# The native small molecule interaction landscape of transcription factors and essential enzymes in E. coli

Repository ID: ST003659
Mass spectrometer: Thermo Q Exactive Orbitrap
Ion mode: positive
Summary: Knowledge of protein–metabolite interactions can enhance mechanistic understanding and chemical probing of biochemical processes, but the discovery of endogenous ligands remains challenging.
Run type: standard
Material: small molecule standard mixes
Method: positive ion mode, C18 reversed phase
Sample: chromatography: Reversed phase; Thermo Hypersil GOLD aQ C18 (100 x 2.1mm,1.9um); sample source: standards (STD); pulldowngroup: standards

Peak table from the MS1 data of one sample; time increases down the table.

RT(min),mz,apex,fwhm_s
0.12,417.840,3.7e4,6
0.16,422.803,1.0e5,22
0.16,250.927,7.8e4,21
0.16,375.840,7.5e4,21
0.16,207.886,5.7e4,16
0.16,483.792,4.3e4,16
0.17,512.751,3.5e5,21
0.17,281.887,3.2e5,16
0.17,162.878,3.0e5,23
0.17,450.777,2.9e5,19
0.17,205.988,2.6e5,24
0.17,393.850,2.2e5,23
0.17,540.746,2.1e5,21
0.17,266.911,1.9e5,27
0.17,250.894,1.1e5,23
0.17,263.902,1.1e5,17
0.17,234.883,1.0e5,21
0.17,276.873,9.1e4,24
0.17,510.757,7.4e4,23
0.17,350.819,6.6e4,11
0.17,442.743,6.4e4,23
0.17,630.688,6.4e4,17
0.17,367.895,5.9e4,21
0.17,363.827,5.6e4,18
0.17,277.891,5.3e4,10
0.17,159.982,5.2e4,17
0.17,194.904,5.2e4,15
0.17,216.873,5.2e4,17
0.17,189.876,5.2e4,13
0.17,337.860,5.1e4,20
0.17,258.863,5.0e4,12
0.17,509.720,4.8e4,13
0.17,538.751,4.7e4,18
0.17,398.806,4.5e4,19
0.17,295.921,4.4e4,21
0.17,455.795,4.4e4,17
0.17,309.944,4.2e4,11
0.17,261.881,4.1e4,9
0.17,555.721,4.0e4,13
0.19,179.880,3.5e5,21
0.19,480.767,2.7e5,19
0.19,481.725,1.8e5,17
0.19,466.788,1.7e5,17
0.19,245.865,1.5e5,13
0.19,207.876,1.4e5,22
0.19,159.946,1.3e5,24
0.19,467.747,1.2e5,17
0.19,342.887,1.0e5,11
0.19,495.741,9.7e4,17
0.19,600.726,9.4e4,21
0.19,569.699,8.9e4,18
0.19,334.809,8.8e4,21
0.19,237.945,6.7e4,19
0.19,291.897,6.6e4,21
0.19,367.822,6.1e4,17
0.19,494.735,5.9e4,19
0.19,178.893,5.9e4,21
0.19,442.823,5.8e4,21
0.19,189.865,5.7e4,17
0.19,658.682,5.4e4,14
0.19,570.710,5.3e4,10
0.19,629.679,5.2e4,16
0.19,479.730,5.1e4,17
0.19,478.772,4.9e4,18
0.19,406.765,4.9e4,8
0.19,526.767,4.8e4,7
0.19,256.960,4.7e4,22
0.19,310.907,4.3e4,11
0.19,305.899,4.3e4,7
0.20,349.811,3.4e5,20
0.20,192.972,1.8e5,24
0.20,552.697,1.3e5,13
0.20,465.780,1.1e5,20
0.20,496.712,9.7e4,18
0.20,333.839,9.6e4,15
0.20,351.850,9.4e4,20
0.20,397.881,8.0e4,21
0.20,170.866,5.6e4,17
0.20,230.868,5.2e4,20
0.20,414.793,4.7e4,9
0.20,365.790,4.6e4,10
0.20,178.872,4.4e4,17
0.20,356.843,4.3e4,9
0.20,312.925,4.0e4,9
0.22,316.797,1.7e5,20
0.22,268.869,1.2e5,18
0.22,188.877,1.1e5,17
0.22,222.899,1.0e5,20
0.22,422.782,9.5e4,16
0.22,295.875,8.9e4,21
0.22,203.881,7.9e4,21
0.22,302.820,6.7e4,20
0.22,209.883,6.6e4,23
0.22,438.793,6.3e4,10
0.22,338.803,6.2e4,15
0.22,244.415,5.9e4,16
0.22,174.962,5.8e4,20
0.22,524.702,5.7e4,10
0.22,364.835,5.5e4,18
0.22,317.795,5.1e4,9
0.22,248.879,4.8e4,18
0.22,470.818,4.6e4,16
0.22,338.833,4.6e4,18
0.22,260.835,4.6e4,6
0.22,241.909,4.5e4,15
0.22,177.885,4.5e4,11
0.22,249.905,4.3e4,16
0.22,311.313,4.3e4,11
0.22,156.867,4.0e4,12
0.24,266.873,2.7e5,19
0.24,223.931,2.2e5,22
0.24,206.888,1.8e5,22
0.24,202.873,1.8e5,22
0.24,268.904,1.5e5,21
0.24,502.754,1.1e5,21
0.24,464.723,1.0e5,14
0.24,239.946,8.7e4,21
0.24,377.806,8.4e4,20
0.24,225.886,5.5e4,21
0.24,173.870,5.3e4,18
0.24,260.883,5.2e4,16
0.24,262.931,4.5e4,11
0.24,298.946,4.2e4,9
0.24,210.936,4.1e4,16
0.25,354.848,1.5e5,20
0.25,336.837,1.4e5,20
0.25,396.782,6.4e4,19
0.25,330.793,5.9e4,19
0.25,404.793,5.2e4,17
0.25,513.753,4.8e4,13
0.25,426.779,4.7e4,6
0.25,263.866,4.5e4,20
0.25,294.884,4.4e4,10
0.25,233.011,4.4e4,12
0.25,203.000,4.0e4,17
0.25,408.825,3.8e4,11
0.27,316.856,5.3e4,14
0.27,192.961,5.2e4,22
0.27,169.086,4.3e4,14
0.27,501.745,4.1e4,8
0.27,445.161,3.8e4,13
0.28,220.003,4.1e4,21
0.30,381.837,4.1e4,14
0.32,262.893,8.6e4,16
0.32,255.232,4.3e4,11
0.33,334.877,4.0e4,8
0.33,286.890,3.4e4,8
0.35,290.889,4.7e4,24
0.35,281.394,4.1e4,5
0.35,299.295,3.9e4,11
0.35,195.027,3.9e4,11
0.35,256.899,3.9e4,11
0.35,179.050,3.7e4,11
0.35,356.908,3.5e4,11
0.36,385.894,5.0e4,8
0.36,204.016,3.8e4,6
0.38,339.889,3.9e4,8
0.38,272.917,3.4e4,5
0.40,462.925,4.6e4,12
0.40,217.954,3.8e4,12
0.41,334.907,4.5e4,13
0.43,402.946,4.4e4,12
0.43,244.949,4.1e4,12
0.45,470.738,5.2e4,8
0.46,254.844,3.4e5,23
0.46,217.105,3.4e5,4
0.46,173.079,2.8e5,4
0.46,181.903,1.4e5,4
0.46,198.854,1.2e5,7
0.46,261.131,1.1e5,5
0.46,253.001,6.7e4,4
0.48,331.011,3.6e5,4
0.48,379.033,3.4e5,4
0.48,264.959,1.8e5,3
0.50,529.135,3.9e5,4
0.50,337.022,3.7e5,4
0.50,396.035,2.1e5,4
0.50,263.004,9.7e4,10
0.51,559.096,3.4e5,4
0.53,181.915,3.9e5,4
0.53,176.008,3.7e5,4
0.53,154.993,3.6e5,4
0.53,354.970,3.5e5,5
0.53,223.963,3.5e5,6
0.53,240.965,3.5e5,4
0.53,221.005,3.4e5,5
0.53,174.951,3.3e5,6
0.53,179.954,3.3e5,4
0.53,323.945,3.3e5,5
0.53,155.991,3.2e5,4
0.53,179.936,3.2e5,4
0.53,241.936,3.2e5,6
0.53,318.905,3.0e5,9
0.53,186.928,2.9e5,7
0.53,160.497,2.9e5,4
0.53,218.481,2.9e5,4
0.53,238.960,2.8e5,5
0.53,185.973,2.7e5,5
0.53,185.964,2.7e5,4
0.53,239.957,2.7e5,4
0.53,340.871,2.6e5,6
0.53,355.895,2.6e5,11
0.53,271.965,2.6e5,4
0.53,270.967,2.6e5,6
0.53,336.876,2.5e5,6
0.53,184.995,2.3e5,4
0.53,230.960,2.3e5,4
0.53,154.509,2.2e5,4
0.53,185.993,2.1e5,4
0.53,190.946,2.1e5,7
0.53,322.986,1.9e5,4
0.53,406.886,1.9e5,5
0.53,337.884,1.8e5,6
0.53,428.907,1.8e5,6
0.53,351.939,1.8e5,4
0.53,250.923,1.8e5,8
0.53,332.983,1.8e5,5
0.53,347.982,1.8e5,4
0.53,185.940,1.7e5,10
0.53,324.946,1.6e5,5
0.53,262.972,1.6e5,4
0.53,226.970,1.6e5,4
0.53,184.939,1.6e5,6
0.53,268.886,1.5e5,9
0.53,267.974,1.4e5,4
0.53,383.911,1.3e5,4
0.53,361.936,1.2e5,4
0.53,276.981,1.2e5,6
0.53,336.973,1.2e5,4
0.53,188.924,1.1e5,5
0.53,273.926,1.0e5,11
0.53,454.834,9.2e4,12
0.54,259.024,3.6e5,5
0.54,214.950,3.6e5,6
0.54,241.973,3.5e5,4
0.54,214.970,3.2e5,6
0.54,226.010,3.2e5,6
0.54,325.934,3.1e5,5
0.54,372.969,3.0e5,5
0.54,157.990,2.9e5,5
0.54,168.020,2.6e5,4
0.54,278.920,2.6e5,6
0.54,162.951,2.5e5,6
0.54,295.969,2.2e5,4
0.54,161.944,2.1e5,4
0.54,415.899,1.7e5,4
0.54,182.977,1.6e5,12
0.54,176.967,1.5e5,6
0.54,261.954,1.5e5,5
0.54,332.882,1.4e5,6
0.54,201.990,1.4e5,6
0.54,253.973,1.3e5,4
0.54,278.871,1.3e5,8
0.54,414.850,1.3e5,9
0.54,356.885,1.2e5,4
0.54,202.454,1.2e5,4
0.54,393.908,1.2e5,4
0.54,306.984,1.2e5,5
0.54,480.835,8.1e4,7
0.56,370.940,3.6e5,7
0.56,182.999,3.5e5,4
0.56,225.963,3.0e5,6
0.56,244.980,2.7e5,7
0.56,233.026,2.5e5,7
0.56,288.926,2.2e5,8
0.56,275.000,2.1e5,5
0.56,390.865,2.0e5,9
0.56,268.444,1.9e5,5
0.56,472.823,1.7e5,7
0.56,273.999,1.7e5,5
0.56,219.465,1.7e5,5
0.56,542.736,1.2e5,4
0.56,256.444,1.1e5,6
0.56,233.462,1.1e5,4
0.56,326.892,1.0e5,8
0.56,221.014,1.0e5,8
0.56,274.901,9.7e4,4
0.56,269.427,9.6e4,4
0.56,484.806,9.5e4,6
0.56,396.855,8.7e4,5
0.56,346.972,8.2e4,6
0.56,452.839,7.6e4,5
0.56,222.951,7.1e4,7
0.57,486.801,3.5e5,8
0.57,292.926,3.4e5,12
0.57,275.925,3.4e5,5
0.57,401.892,3.4e5,7
0.57,282.964,3.2e5,8
0.57,266.920,2.9e5,7
0.57,490.864,2.7e5,7
0.57,340.890,2.6e5,5
0.57,197.980,2.3e5,5
0.57,158.954,2.0e5,15
0.57,311.889,1.9e5,8
0.57,252.980,1.7e5,8
0.57,283.993,1.7e5,5
0.57,195.993,1.7e5,12
0.57,237.996,1.6e5,8
0.57,266.950,1.6e5,6
0.57,323.868,1.6e5,7
0.57,328.938,1.6e5,12
0.57,369.874,1.5e5,4
0.57,462.869,1.4e5,7
0.57,260.916,1.4e5,16
0.57,510.885,1.4e5,7
0.57,163.922,1.4e5,11
0.57,458.842,1.2e5,5
0.57,294.885,1.2e5,12
0.57,455.854,1.2e5,6
0.57,206.970,1.0e5,5
0.57,422.911,9.6e4,6
0.57,276.949,9.6e4,5
0.57,365.886,8.9e4,6
0.57,207.876,8.8e4,62
0.57,384.831,8.6e4,15
0.57,334.949,7.3e4,6
0.57,540.746,7.2e4,59
0.57,354.887,6.9e4,7
0.57,210.964,6.4e4,5
0.59,429.853,3.4e5,12
0.59,314.892,3.1e5,9
0.59,261.021,2.9e5,8
0.59,164.970,2.2e5,12
0.59,224.971,2.2e5,4
0.59,396.805,2.2e5,10
0.59,314.847,1.7e5,13
0.59,388.912,1.6e5,8
0.59,205.001,1.6e5,8
0.59,292.976,1.6e5,5
0.59,223.980,1.5e5,11
0.59,175.959,1.5e5,10
0.59,208.976,1.4e5,5
0.59,283.933,1.4e5,10
0.59,358.950,1.2e5,5
0.59,194.941,1.1e5,12
0.59,422.874,1.1e5,10
0.59,529.777,1.1e5,8
0.59,341.891,1.0e5,7
0.59,194.117,9.8e4,7
0.59,350.893,9.4e4,11
0.59,209.006,9.2e4,19
0.59,328.908,9.1e4,7
0.59,445.896,9.1e4,6
0.59,434.837,9.0e4,6
0.59,415.874,8.7e4,13
0.59,462.833,8.4e4,9
0.59,278.998,7.9e4,11
0.59,518.835,6.3e4,5
0.60,182.941,3.2e5,11
0.60,372.905,3.1e5,12
0.60,352.890,3.1e5,4
0.60,457.848,3.1e5,11
0.60,355.931,2.8e5,9
0.60,327.900,2.4e5,12
0.60,163.959,2.3e5,11
0.60,185.042,2.3e5,12
0.60,244.973,2.2e5,12
0.60,227.975,2.1e5,11
0.60,207.969,2.1e5,13
0.60,181.011,2.0e5,11
0.60,370.901,1.5e5,4
0.60,195.960,1.4e5,16
0.60,251.975,1.4e5,13
0.60,245.046,1.3e5,5
0.60,310.898,1.2e5,7
0.60,398.903,1.2e5,8
0.60,356.902,1.1e5,9
0.60,213.020,1.1e5,5
0.60,374.858,1.1e5,7
0.60,351.909,9.9e4,9
0.60,210.001,9.8e4,7
0.60,389.326,8.8e4,9
0.60,380.834,6.5e4,5
0.62,165.938,2.4e5,14
0.62,173.022,2.3e5,12
0.62,432.871,2.2e5,11
0.62,306.906,1.9e5,11
0.62,197.956,1.9e5,17
0.62,500.824,1.9e5,12
0.62,193.970,1.6e5,20
0.62,428.894,1.5e5,13
0.62,461.825,9.3e4,9
0.62,320.886,8.3e4,9
0.62,334.913,8.1e4,8
0.62,239.003,7.8e4,11
0.62,220.932,7.4e4,26
0.62,316.844,7.1e4,8
0.63,199.022,3.3e5,14
0.63,270.976,2.1e5,8
0.63,410.855,1.8e5,13
0.63,230.993,1.6e5,9
0.63,332.858,1.4e5,15
0.63,165.007,1.4e5,11
0.63,200.952,1.3e5,15
0.63,502.846,1.1e5,12
0.63,317.892,1.1e5,8
0.63,213.001,1.1e5,18
0.63,159.007,1.0e5,12
0.63,154.947,6.7e4,13
0.65,173.962,3.7e5,22
